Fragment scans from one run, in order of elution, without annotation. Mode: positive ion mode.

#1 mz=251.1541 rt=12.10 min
67.0544,0.04
69.0695,0.06
83.0857,0.15
93.0703,0.04
95.0850,0.12
105.0686,0.04
107.0854,0.04
113.0950,0.09
121.1005,0.04
123.0807,0.04
131.0859,0.07
135.0816,0.04
145.1041,0.07
147.1138,0.05
151.0755,1.00
152.0776,0.09
159.0794,0.14
165.0912,0.06
173.0958,0.04
173.1272,0.03
177.0918,0.16
191.1446,0.11
215.1448,0.04

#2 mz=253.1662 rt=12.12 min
69.0710,0.09
79.0551,0.08
81.0686,0.22
83.0853,0.21
85.0272,0.08
85.0640,0.15
91.0558,0.07
93.0713,0.23
95.0849,0.33
105.0707,0.15
107.0840,0.26
109.0633,0.14
109.0994,0.16
111.0797,0.07
113.0966,0.13
119.0847,0.25
121.1011,0.20
123.0821,0.15
125.0955,0.07
131.0875,0.12
133.1011,0.25
135.0791,0.10
135.1194,0.12
145.1014,0.18
149.0944,0.08
149.1324,0.09
151.0764,1.00
152.0783,0.19
159.0798,0.18
159.1170,0.13
163.1136,0.08
173.1339,0.07
177.0904,0.14
189.1664,0.08
191.1428,0.34
192.1440,0.15

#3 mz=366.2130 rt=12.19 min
101.0646,0.04
105.0708,0.04
109.1042,0.05
129.0545,0.03
133.1006,0.08
147.1143,0.05
159.1104,0.07
161.1335,0.05
173.1333,0.05
175.1475,0.04
187.1438,0.05
195.1086,0.04
199.1557,0.04
213.1289,0.04
219.1461,0.04
229.1552,0.05
240.1546,0.04
241.1652,0.04
243.1844,0.05
251.1676,0.05
257.1858,0.10
269.1877,0.07
271.1767,0.03
285.1807,0.08
287.1573,0.05
289.1844,0.06
303.1941,1.00
304.1965,0.25
305.1944,0.09
313.1817,0.10
314.1836,0.04
316.2029,0.05
321.2140,0.04
331.1842,0.07
349.1959,0.18
350.1962,0.09

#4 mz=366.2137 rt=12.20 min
115.0377,0.04
133.0988,0.03
139.0716,0.04
147.1157,0.04
173.1357,0.03
175.1462,0.10
187.1438,0.04
215.1812,0.03
217.1452,0.03
225.1721,0.05
229.1509,0.06
239.1967,0.03
243.1729,0.04
257.1944,0.10
258.1914,0.04
271.1620,0.06
272.1721,0.04
275.1619,0.05
285.1881,0.11
286.1901,0.04
289.1870,0.07
303.1964,1.00
304.1998,0.19
305.2021,0.04
313.1845,0.04
331.1844,0.12
349.1999,0.29
350.1985,0.05

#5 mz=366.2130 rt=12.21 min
69.0320,0.04
115.0390,0.03
135.1194,0.03
139.0795,0.03
147.1169,0.04
175.1573,0.07
187.1459,0.03
225.1600,0.03
229.1556,0.07
230.1699,0.03
241.1949,0.03
243.1702,0.04
257.1875,0.10
259.2037,0.04
267.1723,0.04
271.1651,0.13
272.1667,0.04
285.1835,0.08
287.1607,0.06
289.1758,0.05
303.1937,1.00
303.2914,0.04
304.1995,0.20
305.1953,0.04
313.1827,0.06
321.2110,0.04
331.1956,0.08
332.1950,0.03
349.1988,0.27
350.2040,0.05

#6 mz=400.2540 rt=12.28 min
107.0814,0.10
109.0989,0.10
139.0768,0.63
147.1221,0.14
149.1328,0.17
167.0666,0.20
175.1493,0.98
176.1633,0.09
177.1649,0.16
177.1960,0.10
201.1624,0.20
215.1781,0.09
218.1598,0.10
219.1713,0.11
235.1663,0.10
241.1967,0.10
269.1868,0.20
285.1958,0.12
287.2002,0.47
288.1980,0.09
297.1880,0.14
301.2131,0.09
302.2189,0.12
303.1990,0.14
304.1956,0.09
305.2063,0.10
313.1780,0.09
315.1944,1.00
316.1942,0.27
317.2009,0.09
321.2151,0.09
322.2011,0.13
331.1889,0.10
333.2054,0.68
334.2145,0.15
349.1976,0.29

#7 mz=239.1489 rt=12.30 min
67.0555,0.06
69.0678,0.07
79.0540,0.05
81.0692,0.17
91.0535,0.05
93.0683,0.08
95.0847,0.17
105.0698,0.06
107.0851,0.23
108.0889,0.03
109.0663,0.05
109.1010,0.20
119.0834,0.12
121.1007,0.04
123.0791,0.04
123.1193,0.04
131.0864,0.07
135.1173,0.09
147.1212,0.04
149.1332,0.03
151.1126,0.36
161.1317,0.04
179.1426,1.00
180.1439,0.16

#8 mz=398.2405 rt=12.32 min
95.0857,0.20
139.0766,0.44
145.1043,0.11
149.1290,0.11
153.0927,0.15
165.0892,0.19
173.1336,0.17
175.1480,0.65
176.1514,0.13
187.1504,0.11
201.1202,0.13
201.1576,0.39
217.1581,0.13
219.1348,0.24
229.1567,0.13
235.1702,0.43
243.1758,0.11
257.1953,0.18
271.1677,0.29
275.1945,0.12
285.1859,0.34
287.2013,0.22
289.1805,0.29
297.1852,0.11
303.1968,0.75
303.2777,0.15
304.1942,0.17
313.1732,0.30
315.1968,0.27
321.2046,1.00
322.2027,0.26
331.1982,0.27
332.1928,0.19
333.2011,0.30
349.1975,0.59
350.2058,0.16

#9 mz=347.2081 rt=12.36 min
69.0330,0.20
93.0713,0.13
95.0819,0.24
99.0431,0.13
105.0680,0.14
115.0409,0.16
119.0836,0.21
129.0591,0.14
133.1032,0.36
139.0754,0.43
147.1164,0.26
149.1001,0.12
159.1180,0.21
173.1307,0.37
175.1478,1.00
176.1502,0.16
177.1204,0.16
185.1357,0.22
203.1451,0.60
204.1467,0.14
209.1376,0.16
211.1469,0.19
213.1592,0.19
215.1476,0.24
219.1384,0.18
227.1507,0.12
229.1612,0.44
241.1618,0.28
257.1493,0.14
269.1949,0.22
271.1653,0.23
275.1666,0.32
285.1887,0.19
287.1694,0.36
289.1782,0.22
303.1977,0.17

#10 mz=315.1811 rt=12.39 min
81.0672,0.20
97.1005,0.08
115.0867,0.08
119.0866,0.17
121.0994,0.10
145.0983,0.20
157.0996,0.11
159.1156,0.15
173.0954,0.23
175.1154,0.11
185.0945,0.21
199.1129,0.13
209.1300,0.08
211.1117,0.10
211.1544,0.11
215.1610,0.09
223.1488,0.08
225.1317,0.14
226.1356,0.09
227.1444,0.28
228.1484,0.12
239.1429,0.51
240.1437,0.11
241.1666,0.24
253.1875,0.08
255.1701,0.13
269.1987,0.20
270.1890,0.10
279.1628,0.08
285.0351,0.16
297.1743,0.17
298.1796,0.10
299.0449,0.09
300.0629,1.00
301.0676,0.19
302.0618,0.11

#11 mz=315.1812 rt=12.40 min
173.0959,0.05
185.0968,0.05
213.1270,0.04
227.1420,0.08
239.1426,0.12
241.1586,0.07
269.1873,0.05
272.0675,0.04
285.0399,0.05
297.1855,0.03
299.0538,0.06
300.0606,1.00
301.0659,0.20

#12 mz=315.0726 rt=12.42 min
239.1418,0.04
285.0401,0.04
299.0534,0.04
300.0623,1.00
301.0664,0.17

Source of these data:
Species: Eremophila spectabilis
Acquired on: micrOTOF-Q II
Preparation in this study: Leaf material extracted (weight normalised), 50% acetonitrile extract, LC-MS/MS on micrOTOF-Q II, used for feature-based molecular networking.
Study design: Leaf extracts of 291 species and subspecies of the plant tribe Myoporeae, mainly Eremophila, were profiled by untargeted LC-MS/MS to build a molecular network of chemical diversity. Samples are grouped by phylogenetic clade, leaf traits, pollination, distribution and traditional use. Pooled QC samples are included.
Material: leaf extract
Phylogenetic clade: h12
Setting: eremean
Project: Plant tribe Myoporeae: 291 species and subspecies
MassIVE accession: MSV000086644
